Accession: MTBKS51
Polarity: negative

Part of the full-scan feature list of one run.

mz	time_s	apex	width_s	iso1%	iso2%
837.500	1019	3.9e1	6	-	-
687.394	1019	3.6e1	3	-	-
846.417	1019	3.0e1	4	-	-
573.299	1019	2.5e1	3	-	-
709.342	1019	2.0e1	6	-	-
577.441	1019	1.8e1	4	-	-
485.280	1019	4.3e1	14	-	-
845.428	1019	4.1e1	4	-	-
277.218	1019	4.1e1	4	-	-
513.306	1019	4.1e1	2	-	-
675.347	1020	2.4e1	4	-	-
915.635	1020	1.3e1	5	-	-
901.658	1021	1.8e1	4	-	-
670.509	1021	1.0e1	2	-	-
571.388	1022	2.1e1	4	-	-
805.635	1022	1.3e1	5	-	-
572.425	1022	3.6e1	4	-	-
684.502	1022	3.4e1	6	-	-
708.537	1022	1.6e1	5	-	-
705.499	1022	1.4e1	6	-	-
916.652	1022	1.3e1	4	-	-
830.510	1022	1.2e1	6	-	-
390.906	1022	1.1e1	4	-	-
135.896	1023	3.3e1	4	-	-
973.557	1023	2.7e1	4	-	-
725.470	1023	1.0e1	3	-	-
910.537	1023	3.0e1	3	-	-
682.509	1023	2.9e1	6	-	-
713.502	1023	2.6e1	9	-	-
998.592	1023	2.0e1	5	-	-
198.859	1023	1.7e1	5	-	-
905.484	1023	1.1e1	7	-	-
875.464	1024	3.0e1	5	-	-
1027.597	1024	1.3e1	4	-	-
438.332	1024	1.5e1	5	-	-
237.818	1024	8.1e0	4	-	-
236.824	1025	2.2e1	4	-	-
178.845	1025	1.1e1	5	-	-
132.902	1025	1.5e1	4	-	-
714.193	1025	1.4e1	3	-	-
264.170	1025	1.1e1	3	-	-
909.509	1026	4.0e1	6	-	-
829.469	1026	2.4e1	5	-	-
870.520	1026	1.5e1	4	-	-
235.819	1026	1.5e1	6	-	-
753.498	1026	1.0e1	4	-	-
695.545	1026	2.8e1	8	-	-
713.179	1027	3.2e1	8	-	-
236.817	1027	1.6e1	4	-	-
761.524	1027	6.1e0	6	-	-
201.855	1027	4.5e1	4	-	-
751.511	1027	1.0e1	4	-	-
183.857	1028	3.8e0	4	-	-
485.293	1028	4.5e1	5	-	-
132.999	1028	1.3e1	7	-	-
132.905	1029	1.5e1	4	-	-
527.434	1029	1.2e1	3	-	-
805.228	1029	6.1e0	3	-	-
925.221	1029	2.9e1	4	-	-
263.167	1029	2.5e1	7	-	-
649.243	1029	1.4e1	6	-	-
118.928	1029	1.2e1	4	-	-
910.520	1030	1.7e1	3	-	-
407.270	1030	1.8e1	4	-	-
125.926	1030	1.6e1	3	-	-
123.904	1030	1.2e1	6	-	-
698.507	1031	2.5e1	3	-	-
837.500	1032	1.6e1	7	-	-
237.810	1032	5.7e0	6	-	-
884.466	1032	5.1e0	3	-	-
1001.258	1032	1.3e1	4	-	-
648.536	1032	1.0e1	5	-	-
653.501	1033	1.9e1	8	-	-
486.292	1033	1.7e1	6	-	-
668.532	1033	7.1e0	4	-	-
236.822	1033	2.5e1	6	-	-
793.482	1033	1.3e1	4	-	-
811.199	1033	7.1e0	5	-	-
719.565	1034	1.7e1	5	-	-
573.189	1034	1.3e1	4	-	-
926.239	1034	2.3e1	8	-	-
222.845	1034	1.7e1	8	-	-
837.432	1034	1.4e1	2	-	-
137.893	1034	1.3e1	13	-	-
708.520	1035	2.0e1	7	-	-
745.457	1035	1.0e1	3	-	-
485.280	1035	4.5e1	6	-	-
480.345	1035	4.5e1	5	-	-
102.935	1035	1.7e1	3	-	-
368.978	1036	1.4e1	5	-	-
711.502	1036	1.1e1	6	-	-
717.546	1036	9.5e0	4	-	-
120.899	1036	9.1e0	6	-	-
713.521	1036	2.0e1	4	-	-
763.579	1036	1.9e1	5	-	-
685.515	1037	2.5e1	4	-	-
125.929	1037	1.7e1	9	-	-
981.577	1037	2.0e1	8	-	-
705.495	1037	1.6e1	9	-	-
123.905	1037	1.3e1	3	-	-
174.973	1037	1.1e1	4	-	-
452.339	1038	3.6e1	3	-	-
467.325	1038	2.8e1	6	-	-
735.547	1038	1.4e1	5	-	-
265.154	1038	1.2e1	2	-	-
714.165	1038	1.1e1	3	-	-
114.936	1038	9.3e0	7	-	-
718.956	1038	8.1e0	6	-	-
806.633	1038	1.9e1	6	-	-
803.551	1038	6.1e0	4	-	-
684.512	1039	2.9e1	12	-	-
805.608	1039	2.1e1	5	-	-
113.991	1039	5.5e0	5	-	-
695.539	1039	2.9e1	5	-	-
182.989	1039	1.8e1	9	-	-
102.933	1040	1.7e1	4	-	-
807.612	1040	1.3e1	3	-	-
449.301	1040	7.1e0	5	-	-
293.176	1040	1.5e1	5	-	-
1045.586	1040	1.2e1	4	-	-
752.467	1040	5.2e0	7	-	-
763.557	1041	2.2e1	6	-	-
466.348	1041	2.9e1	8	-	-
599.378	1041	1.2e1	6	-	-
201.858	1042	2.8e1	12	-	-
325.183	1042	1.8e1	3	-	-
696.574	1042	9.1e0	4	-	-
383.321	1042	7.1e0	4	-	-
150.888	1042	1.2e1	6	-	-
701.510	1042	1.1e1	6	-	-
463.221	1042	7.1e0	4	-	-
485.283	1043	3.2e1	3	-	-
713.182	1043	2.7e1	9	-	-
125.932	1043	1.0e1	5	-	-
789.225	1043	1.0e1	7	-	-
480.341	1043	1.2e1	4	-	-
685.518	1044	1.6e1	3	-	-
1002.292	1044	1.2e1	4	-	-
453.317	1044	9.7e0	4	-	-
120.901	1044	9.1e0	7	-	-
1180.872	1044	8.1e0	6	-	-
390.913	1045	1.3e1	4	-	-
927.220	1045	9.4e0	2	-	-
309.174	1045	5.1e0	5	-	-
235.819	1045	1.2e1	4	-	-
682.502	1046	4.0e1	3	-	-
795.538	1046	3.6e1	3	-	-
118.899	1046	2.0e1	7	-	-
325.193	1046	1.9e1	5	-	-
708.533	1046	1.7e1	6	-	-
118.930	1046	1.3e1	5	-	-
687.386	1046	1.2e1	3	-	-
123.905	1046	9.9e0	6	-	-
720.580	1046	9.1e0	3	-	-
160.920	1046	9.1e0	7	-	-
118.904	1046	2.0e1	3	-	-
505.331	1046	1.6e1	4	-	-
125.927	1046	1.3e1	3	-	-
917.679	1047	2.0e1	5	-	-
293.171	1047	8.1e0	4	-	-
197.864	1047	8.1e0	4	-	-
695.541	1048	3.7e1	6	-	-
222.850	1048	1.0e1	5	-	-
902.685	1048	8.1e0	4	-	-
178.841	1048	1.4e1	9	-	-
637.128	1048	1.3e1	5	-	-
236.817	1048	1.2e1	3	-	-
400.839	1048	1.1e1	5	-	-
495.318	1049	2.5e1	3	-	-
917.658	1049	1.6e1	3	-	-
813.478	1049	1.4e1	4	-	-
182.987	1049	1.1e1	5	-	-
845.445	1049	1.1e1	4	-	-
641.359	1049	2.3e1	3	-	-
694.537	1050	3.5e1	10	-	-
805.630	1050	2.1e1	4	-	-
764.559	1050	2.0e1	3	-	-
113.991	1050	5.1e0	4	-	-
915.660	1050	3.6e1	7	-	-
916.651	1050	2.2e1	10	-	-
390.904	1050	2.1e1	12	-	-
118.925	1050	1.2e1	5	-	-
817.538	1050	5.6e0	4	-	-
682.523	1051	3.4e1	3	-	-
709.562	1051	2.2e1	7	-	-
135.897	1051	3.1e1	8	-	-
887.673	1051	2.3e1	5	-	-
234.819	1052	3.6e1	3	-	-
482.340	1052	2.2e1	6	-	-
145.918	1052	8.3e0	3	-	-
132.989	1052	7.1e0	3	-	-
201.861	1052	2.7e1	3	-	-
118.901	1052	1.5e1	6	-	-
717.541	1052	1.0e1	5	-	-
695.552	1053	4.1e1	5	-	-
234.822	1053	3.7e1	4	-	-
668.511	1053	1.0e1	4	-	-
698.491	1053	1.3e1	6	-	-
682.514	1054	4.3e1	4	-	-
731.509	1054	1.5e1	4	-	-
